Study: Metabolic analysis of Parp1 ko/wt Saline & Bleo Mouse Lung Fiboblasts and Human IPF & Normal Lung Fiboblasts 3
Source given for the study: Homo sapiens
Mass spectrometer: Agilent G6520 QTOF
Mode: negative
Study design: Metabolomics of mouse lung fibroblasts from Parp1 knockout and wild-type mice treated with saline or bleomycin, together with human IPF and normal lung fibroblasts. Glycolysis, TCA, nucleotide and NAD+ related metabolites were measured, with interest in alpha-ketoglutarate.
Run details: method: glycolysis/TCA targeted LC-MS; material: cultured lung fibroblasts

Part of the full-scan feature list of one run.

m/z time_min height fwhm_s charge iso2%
199.168 12.30 5.9e2 15 - -
989.013 12.30 4.8e2 7 - -
193.053 12.31 1.0e3 45 - -
263.049 12.31 9.7e2 6 - -
274.052 12.35 9.6e2 14 - -
227.203 12.35 6.9e2 5 - -
325.021 12.38 5.0e2 6 - -
199.804 12.39 6.2e2 5 - -
856.984 12.39 6.1e2 7 - -
173.955 12.39 4.8e2 22 - -
274.048 12.41 8.4e2 15 - -
235.181 12.41 5.7e2 18 - -
142.022 12.43 8.5e2 31 - -
194.904 12.43 6.3e2 10 - -
152.883 12.43 5.3e2 11 - -
171.099 12.44 5.2e2 8 - -
1005.961 12.48 1.0e3 23 - -
981.681 12.48 5.6e2 9 - -
693.970 12.48 5.3e2 47 - -
94.925 12.48 5.2e2 50 - -
1046.007 12.51 5.0e2 31 - -
314.900 12.51 4.7e2 13 - -
134.896 12.54 1.1e3 12 - -
143.107 12.54 1.1e3 75 - -
227.202 12.54 8.4e2 18 - -
312.906 12.54 5.2e2 36 - -
417.074 12.54 4.6e2 12 - -
274.051 12.58 8.4e2 8 - -
197.806 12.59 6.8e2 15 - -
174.989 12.61 6.7e2 36 - -
867.998 12.61 4.7e2 11 - -
208.072 12.63 6.8e2 49 - -
195.811 12.63 4.7e2 8 - -
330.916 12.64 6.0e2 8 - -
116.070 12.64 5.4e2 5 - -
181.006 12.64 4.8e2 9 - -
982.305 12.66 9.2e2 7 - -
176.043 12.66 7.8e2 23 - -
305.017 12.66 6.3e2 7 - -
129.091 12.66 5.5e2 7 - -
856.978 12.68 9.8e2 31 - -
248.044 12.68 7.3e2 11 - -
882.020 12.68 6.3e2 31 - -
136.891 12.68 6.1e2 64 - -
939.998 12.68 6.0e2 16 - -
171.136 12.69 1.1e3 66 - -
288.908 12.69 7.3e2 31 - -
150.885 12.69 5.9e2 45 - -
136.937 12.69 5.6e2 18 - -
1177.232 12.69 4.8e2 21 - -
1032.018 12.69 4.8e2 13 - -
94.924 12.71 7.7e2 36 - -
263.052 12.73 6.0e2 9 - -
248.041 12.74 8.9e2 13 - -
279.230 12.76 6.0e2 25 - -
866.004 12.76 4.7e2 7 - -
235.180 12.78 7.7e2 35 - -
115.075 12.78 7.3e2 21 - -
299.008 12.78 6.4e2 7 - -
201.028 12.78 5.6e2 6 - -
223.020 12.81 8.5e2 32 - -
129.091 12.81 5.9e2 13 - -
173.957 12.81 5.8e2 32 - -
195.809 12.81 5.3e2 9 - -
192.958 12.83 5.4e2 30 - -
470.256 12.83 4.7e2 17 - -
274.050 12.86 8.6e2 7 - -
939.998 12.86 5.8e2 37 - -
1007.998 12.86 4.9e2 13 - -
118.968 12.88 9.1e2 30 - -
197.808 12.88 6.4e2 7 - -
325.019 12.88 5.9e2 16 - -
195.812 12.88 4.8e2 6 - -
152.937 12.89 1.0e3 78 - -
152.882 12.89 5.5e2 25 - -
138.017 12.89 4.7e2 8 - -
288.905 12.91 8.4e2 27 - -
195.032 12.91 4.6e2 15 - -
181.006 12.93 5.8e2 21 - -
603.958 12.93 5.1e2 11 - -
827.991 12.94 9.7e2 10 - -
856.971 12.94 7.4e2 12 - -
882.021 12.94 5.2e2 62 - -
171.100 12.94 4.9e2 14 - -
177.035 12.94 4.7e2 4 - -
258.917 12.96 8.7e2 8 - -
227.204 12.96 6.0e2 6 - -
1005.006 12.96 4.6e2 29 - -
235.178 12.99 6.3e2 20 - -
208.070 13.01 7.1e2 47 - -
116.072 13.01 5.2e2 14 - -
162.838 13.02 5.3e2 42 - -
279.231 13.02 5.0e2 11 - -
325.013 13.04 5.7e2 9 - -
209.933 13.06 5.5e2 31 - -
330.918 13.07 6.8e2 47 - -
983.221 13.07 5.1e2 11 - -
174.989 13.09 7.0e2 19 - -
136.891 13.11 6.6e2 24 - -
325.019 13.12 5.3e2 7 - -
